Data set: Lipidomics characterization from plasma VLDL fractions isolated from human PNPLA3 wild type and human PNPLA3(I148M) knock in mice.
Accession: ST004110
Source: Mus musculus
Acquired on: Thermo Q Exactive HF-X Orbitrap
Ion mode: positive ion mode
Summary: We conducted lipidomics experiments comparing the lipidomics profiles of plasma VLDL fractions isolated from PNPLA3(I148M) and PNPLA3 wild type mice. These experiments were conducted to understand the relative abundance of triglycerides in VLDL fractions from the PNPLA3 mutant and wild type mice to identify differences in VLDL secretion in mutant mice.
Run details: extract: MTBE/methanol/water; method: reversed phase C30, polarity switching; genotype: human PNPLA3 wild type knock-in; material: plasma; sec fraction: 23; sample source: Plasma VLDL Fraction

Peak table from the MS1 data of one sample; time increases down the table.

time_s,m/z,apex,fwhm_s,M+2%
789,822.5929,1.6e5,7,-
789,283.1874,1.5e5,14,-
789,393.3330,1.4e5,11,-
789,215.1754,1.4e5,12,-
789,308.2431,1.3e5,16,-
789,331.2088,1.2e5,8,-
790,668.6181,1.8e5,13,-
790,392.2879,1.6e5,5,-
790,248.1352,1.6e5,19,-
790,267.1569,1.5e5,14,-
790,264.1812,1.2e5,6,-
791,443.3343,2.6e5,20,-
791,265.1657,1.6e5,50,-
791,202.1380,1.4e5,20,-
791,311.1446,1.2e5,8,-
791,265.2022,1.2e5,17,-
792,716.5222,6.0e5,7,-
792,730.6654,3.6e5,13,-
792,911.5708,3.2e5,9,-
792,210.1795,1.8e5,95,-
792,420.3319,1.7e5,19,-
792,266.1475,1.5e5,51,-
792,335.2191,1.4e5,33,-
793,796.5840,6.1e5,8,-
793,753.2385,4.5e5,9,-
793,720.5542,2.1e5,9,-
793,242.0348,2.1e5,20,-
793,541.4509,1.8e5,20,-
793,228.1168,1.7e5,11,-
793,205.0747,1.6e5,19,-
793,268.1022,1.5e5,42,-
793,301.4892,1.5e5,12,-
793,791.5698,5.1e5,8,-
793,797.6494,4.0e5,7,-
793,875.7581,2.3e5,12,-
793,1152.4002,2.2e5,7,-
793,432.2805,1.5e5,31,-
794,773.0887,4.7e5,6,-
794,454.3133,3.6e5,8,-
794,224.7810,3.5e5,12,-
794,754.0080,3.1e5,10,-
794,891.6529,2.7e5,9,-
794,1140.9049,2.6e5,6,-
795,843.5838,5.6e5,10,-
795,887.5650,5.4e5,8,-
795,909.5465,4.9e5,5,-
795,224.7844,3.4e5,16,-
795,742.5396,2.2e5,7,-
795,905.5525,1.7e5,7,-
795,265.0034,1.5e5,117,-
795,726.6933,1.5e5,11,-
795,246.1206,1.4e5,12,-
795,416.7972,1.4e5,9,-
796,761.6868,2.9e5,8,-
796,778.6074,2.5e5,7,-
796,288.2532,2.1e5,5,-
796,301.1620,2.0e5,28,-
796,339.0514,1.2e5,18,-
797,785.6851,2.3e5,11,-
797,453.3981,1.6e5,23,-
797,775.6974,1.6e5,15,-
797,295.2491,1.3e5,33,-
798,818.6064,5.1e5,15,-
798,859.7604,2.4e5,19,-
798,494.4763,1.9e5,19,-
798,721.5094,1.8e5,9,-
798,343.1540,1.6e5,42,-
798,717.6145,1.5e5,56,-
798,282.1174,1.4e5,10,-
799,739.5726,4.3e5,22,-
799,837.5940,2.6e5,6,-
799,1021.8498,2.1e5,4,-
799,727.4640,1.8e5,7,-
799,751.6348,1.7e5,19,-
799,337.1604,1.6e5,18,-
799,214.1801,1.5e5,54,-
799,313.1618,1.3e5,18,-
800,759.6724,3.5e5,18,-
800,725.6886,3.0e5,17,-
800,744.6749,2.6e5,19,-
800,430.3638,1.6e5,16,-
800,709.6911,1.5e5,5,-
801,770.6902,2.4e5,7,-
801,230.2479,2.3e5,172,-
801,384.3472,2.0e5,51,-
801,271.1765,1.4e5,38,-
802,814.7160,2.6e5,11,-
802,735.6376,2.4e5,12,-
802,740.5778,1.6e5,33,-
802,287.1465,1.3e5,39,-
802,333.2396,1.3e5,7,-
803,774.5446,1.4e5,7,-
803,202.1437,1.2e5,37,-
804,688.6403,5.5e5,77,-
804,713.6553,2.2e5,18,-
805,790.5889,1.7e5,44,-
805,366.1394,1.4e5,66,-
805,258.1561,1.4e5,39,-
805,216.1457,1.4e5,35,-
805,536.6132,1.3e5,7,-
805,280.1761,1.3e5,55,-
805,392.2879,1.2e5,7,-
806,682.5412,5.0e5,7,-
806,321.2397,1.3e5,12,-
806,255.1450,1.2e5,20,-
806,239.0801,1.2e5,29,-
807,773.5895,3.6e5,13,-
807,542.4268,1.2e5,21,-
807,343.2240,1.2e5,10,-
808,277.0693,1.3e5,42,-
808,668.6178,2.5e5,23,-
809,822.6005,1.5e5,13,-
810,337.2344,1.7e5,73,-
810,452.3581,1.4e5,60,-
810,476.3068,1.2e5,17,-
811,807.6379,1.6e5,7,-
812,541.4510,1.4e5,205,-
812,629.5033,1.3e5,21,-
813,333.2397,1.2e5,11,-
814,733.5488,3.4e5,8,-
814,710.5609,2.7e5,7,-
814,421.3520,1.3e5,30,-
815,293.2697,1.5e5,51,-
818,750.5444,3.5e5,7,-
818,780.6353,2.8e5,14,-
818,356.2852,1.5e5,45,-
818,356.9092,1.4e5,50,-
819,226.0991,1.5e5,64,-
821,781.6384,2.0e5,14,-
821,294.9389,1.4e5,37,-
823,742.5749,1.9e5,14,-
824,429.3186,1.2e5,13,-
824,679.6347,1.2e5,31,-
825,209.1007,6.4e5,67,-
825,311.2557,1.3e5,53,-
825,496.3848,1.3e5,43,-
825,241.0696,1.4e5,50,-
825,307.2490,1.2e5,26,-
826,536.6132,4.3e5,7,-
826,724.5294,3.8e5,7,-
827,704.5220,1.5e5,13,-
828,245.1720,1.8e5,70,-
829,248.1241,1.3e5,46,-
829,313.1618,1.3e5,81,-
832,801.7208,1.9e5,13,-
833,665.5818,5.1e5,19,-
833,658.5413,4.2e5,7,-
833,730.6854,3.3e5,16,-
833,288.9218,2.5e5,64,-
834,255.1061,3.6e5,45,-
835,737.6442,1.8e5,19,-
836,715.6676,4.8e5,15,-
836,860.6173,3.8e5,10,-
836,222.1348,1.3e5,45,-
837,257.1721,1.7e5,69,-
838,666.5856,3.0e5,16,-
838,256.1907,1.4e5,21,-
838,432.2382,1.2e5,17,-
838,263.1866,1.2e5,14,-
839,693.6872,3.7e5,15,-
839,595.5235,1.2e5,16,-
840,857.5869,2.8e5,12,-
840,311.1444,1.4e5,14,-
841,716.6712,2.1e5,18,-
841,208.6456,2.0e5,11,-
841,208.6519,1.5e5,10,-
841,209.1648,1.3e5,49,-
841,228.1168,1.3e5,44,-
842,856.5838,4.8e5,11,-
843,744.5908,5.2e5,13,-
843,262.1131,1.8e5,71,-
843,425.2872,1.7e5,66,-
843,604.5511,1.3e5,11,-
843,251.1253,1.2e5,25,-
843,220.9346,1.2e5,55,-
843,337.1603,1.2e5,10,-
844,287.1465,1.4e5,25,-
844,437.3608,1.2e5,30,-
845,295.2128,1.3e5,30,-
846,756.5521,1.9e5,13,-
847,707.4920,1.5e5,11,-
847,207.0853,1.5e5,49,-
847,205.0748,1.4e5,25,-
847,542.4265,1.3e5,35,-
847,339.0515,1.2e5,13,-
848,689.6437,1.5e5,36,-
848,255.1450,1.4e5,27,-
848,563.5337,1.3e5,21,-
848,743.6778,1.9e5,28,-
848,770.6897,1.9e5,33,-
848,252.1811,1.7e5,387,-
848,244.1405,1.7e5,58,-
848,790.5888,1.3e5,7,-
849,668.6185,1.2e5,15,-
849,309.1671,1.2e5,48,-
849,215.1755,1.2e5,14,-
850,760.5040,4.1e5,11,-
850,276.1067,1.9e5,70,-
850,309.1304,1.5e5,67,-
850,748.5220,1.5e5,33,-
